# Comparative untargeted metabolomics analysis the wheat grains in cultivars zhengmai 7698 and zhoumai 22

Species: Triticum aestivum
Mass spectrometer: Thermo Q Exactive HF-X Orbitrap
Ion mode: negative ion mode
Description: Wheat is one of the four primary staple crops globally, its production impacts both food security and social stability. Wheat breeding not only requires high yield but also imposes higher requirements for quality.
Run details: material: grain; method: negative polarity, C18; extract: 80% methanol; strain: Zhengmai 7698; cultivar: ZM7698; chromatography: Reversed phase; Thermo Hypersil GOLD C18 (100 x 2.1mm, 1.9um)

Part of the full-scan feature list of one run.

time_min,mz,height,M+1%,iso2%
9.21,240.0587,1.4e6,-,-
9.21,560.5051,1.2e6,-,-
9.21,397.1351,1.2e6,-,-
9.21,731.2641,1.2e6,-,-
9.21,575.4104,1.1e6,45,-
9.21,363.2540,1.0e6,-,-
9.22,121.0283,8.0e6,-,-
9.22,816.6212,7.1e6,52,-
9.22,725.3971,6.0e6,37,14
9.22,679.3911,5.9e6,36,12
9.22,663.2768,4.5e6,33,-
9.22,823.5496,3.7e6,-,-
9.22,702.3119,3.1e6,17,-
9.22,714.5504,2.7e6,47,-
9.22,621.4372,2.1e6,41,-
9.22,221.5852,1.6e6,-,-
9.22,770.2992,1.6e6,-,-
9.22,564.4434,1.6e6,-,-
9.22,799.2510,1.1e6,-,-
9.23,904.2683,7.7e6,40,11
9.23,1040.2428,4.3e6,35,15
9.23,1108.2295,3.6e6,42,-
9.23,157.0109,2.4e6,-,-
9.23,1176.2169,1.9e6,43,-
9.23,898.2512,1.2e6,-,-
9.23,652.5883,1.1e6,46,-
9.24,972.2552,5.6e6,43,14
9.25,455.3165,1.8e6,-,-
9.25,473.3272,1.3e6,-,-
9.25,760.5580,1.1e6,55,-
9.26,469.3321,3.2e6,34,-
9.26,606.5107,2.9e6,39,-
9.26,453.2013,2.9e6,26,-
9.26,395.2914,2.2e6,27,-
9.26,951.5264,2.0e6,65,-
9.26,991.4846,1.1e6,-,-
9.26,1166.4969,1.1e6,56,-
9.26,391.3217,1.1e6,-,-
9.27,311.2955,2.5e6,-,-
9.29,1026.6046,1.9e6,56,-
9.29,971.6099,1.8e6,59,-
9.29,771.5086,1.6e6,-,-
9.30,588.2534,7.7e6,25,-
9.30,656.2408,5.0e6,29,-
9.30,724.2284,3.0e6,26,-
9.30,847.2100,2.3e6,40,-
9.30,792.2158,2.1e6,-,-
9.30,651.3598,1.3e6,37,-
9.30,983.1852,1.1e6,-,-
9.31,643.2480,7.7e6,32,-
9.31,478.2938,7.3e6,27,-
9.31,711.2356,5.3e6,31,-
9.31,779.2230,3.9e6,29,-
9.31,915.1972,1.6e6,32,-
9.31,389.2463,1.5e6,-,-
9.31,860.2025,1.4e6,-,-
9.31,507.0630,1.2e6,-,-
9.31,221.5886,1.1e6,-,-
9.32,465.3403,1.7e6,-,-
9.32,277.1807,1.2e6,-,-
9.32,546.2815,1.2e6,-,-
9.33,115.9195,5.1e6,-,-
9.33,281.2483,2.9e6,-,-
9.33,411.2420,1.3e6,-,-
9.33,605.3545,1.3e6,-,-
9.34,676.3059,5.1e6,32,-
9.34,491.3224,3.9e6,28,-
9.34,880.2682,2.0e6,39,-
9.34,507.2377,1.8e6,-,-
9.34,659.1809,1.3e6,-,-
9.35,471.3115,4.5e6,29,-
9.35,744.2934,3.0e6,33,-
9.35,239.2013,2.7e6,17,-
9.35,812.2806,2.4e6,32,-
9.35,457.2958,1.7e6,-,-
9.35,948.2556,1.4e6,-,-
9.35,1016.2422,1.2e6,35,-
9.35,307.1890,1.1e6,-,-
9.36,608.4253,6.0e6,28,-
9.36,501.2238,5.3e6,28,-
9.36,496.2680,4.3e6,28,-
9.36,466.2937,4.3e6,21,-
9.36,130.9430,3.3e6,-,-
9.36,457.3325,2.0e6,29,-
9.36,427.2850,1.8e6,-,-
9.36,634.2960,1.7e6,-,-
9.36,569.2115,1.6e6,-,-
9.36,152.9949,1.6e6,-,-
9.36,609.5578,1.2e6,-,-
9.37,297.2434,7.4e6,18,-
9.37,446.9059,6.3e6,11,-
9.37,677.4999,2.5e6,43,-
9.37,591.1931,2.2e6,22,-
9.37,365.2307,1.9e6,25,-
9.37,226.9656,1.6e6,-,-
9.37,518.2501,1.4e6,-,-
9.37,775.5362,1.4e6,-,-
9.37,294.9532,1.4e6,-,-
9.37,316.9390,1.0e6,-,-
9.38,571.2890,6.0e6,30,-
9.38,563.3437,3.3e6,-,-
9.38,465.3072,2.8e6,26,-
9.38,362.9408,1.7e6,-,-
9.38,132.9223,1.4e6,-,-
9.38,513.3563,1.2e6,41,-
9.38,419.3017,1.2e6,-,-
9.39,491.3741,2.0e6,36,-
9.39,584.5263,1.1e6,-,-
9.40,378.9183,8.5e6,9,-
9.40,299.2590,1.5e6,-,-
9.40,473.3277,1.4e6,-,-
9.42,782.4963,5.7e6,43,-
9.42,510.8813,2.0e6,-,-
9.42,441.3010,1.5e6,41,-
9.42,473.2912,1.4e6,-,-
9.43,850.4828,1.4e6,48,-
9.45,543.1776,1.6e6,-,-
9.46,399.2752,7.6e6,24,-
9.46,549.1672,7.4e6,25,6
9.46,225.2220,5.5e6,18,-
9.46,617.1548,4.7e6,26,-
9.46,685.1424,4.0e6,28,-
9.46,407.2023,3.0e6,16,-
9.46,753.1300,3.0e6,27,-
9.46,821.1180,2.5e6,30,-
9.46,475.1902,2.4e6,20,-
9.46,475.1625,1.3e6,-,-
9.46,543.1506,1.3e6,-,-
9.46,889.1058,1.2e6,32,-
9.46,771.1015,1.2e6,-,-
9.47,413.1922,7.7e6,23,-
9.47,481.1796,7.3e6,26,-
9.47,227.2013,5.0e6,16,-
9.47,295.1889,4.8e6,17,-
9.47,407.1752,3.3e6,22,-
9.47,611.1378,1.4e6,-,-
9.47,635.1268,1.3e6,-,-
9.47,363.1767,1.1e6,-,-
9.47,703.1145,1.1e6,-,-
9.48,499.1516,1.9e6,-,-
9.48,431.1637,1.6e6,-,-
9.48,567.1391,1.4e6,24,-
9.48,357.1595,1.1e6,-,-
9.49,327.2905,1.6e6,-,-
9.50,449.3248,4.1e6,28,-
9.50,447.2518,1.3e6,26,-
9.51,551.2604,5.6e6,25,-
9.51,619.2479,1.7e6,28,-
9.51,687.2354,1.2e6,-,-
9.53,546.2814,6.0e6,28,-
9.53,614.2692,2.3e6,23,-
9.53,459.3116,2.0e6,33,-
9.53,682.2564,1.3e6,-,-
9.54,619.4220,2.2e6,47,-
9.54,702.3213,1.8e6,-,-
9.54,623.2720,1.7e6,25,-
9.55,634.3342,3.4e6,32,-
9.55,413.3272,1.4e6,-,-
9.56,395.3164,4.2e6,26,-
9.56,326.2697,1.2e6,-,-
9.57,1061.6773,1.4e6,53,-
9.58,397.3322,5.1e6,26,-
9.58,818.5563,3.9e6,40,14
9.58,409.2359,3.7e6,22,-
9.58,517.3378,2.5e6,24,-
9.58,540.5589,2.4e6,29,-
9.58,540.0913,2.2e6,-,-
9.58,598.2895,1.7e6,-,-
9.58,1209.8401,1.4e6,66,31
9.58,1220.2046,1.3e6,-,-
9.58,465.3199,1.3e6,-,-
9.58,480.1085,1.2e6,-,-
9.58,584.3577,1.2e6,-,-
9.58,738.2765,1.1e6,-,-
9.58,734.2650,1.0e6,-,-
9.58,1171.6375,6.9e6,68,23
9.58,530.3021,5.7e6,30,31
9.58,1239.6242,5.6e6,55,18
9.58,1480.9422,3.7e6,78,41
9.58,481.2590,3.6e6,26,-
9.58,1307.6117,3.6e6,53,26
9.58,548.2971,2.8e6,24,-
9.58,224.0689,2.1e6,-,-
9.58,1321.8877,1.9e6,100,70
9.58,1443.5867,1.6e6,65,-
9.58,806.2643,1.4e6,-,-
9.58,666.2774,1.2e6,-,-
9.58,606.3078,1.2e6,-,-
9.59,366.1246,6.0e6,25,-
9.59,1084.2300,3.4e6,-,-
9.59,1375.5990,2.2e6,76,31
9.60,378.3013,6.6e6,25,-
9.60,813.2846,4.0e6,23,-
9.60,626.5730,2.9e6,38,-
9.60,221.5860,1.2e6,-,-
9.60,796.6318,1.1e6,63,-
9.60,812.6261,1.0e6,-,-
9.60,584.5265,1.0e6,-,-
9.61,948.2556,7.1e6,34,9
9.61,121.0283,6.8e6,-,-
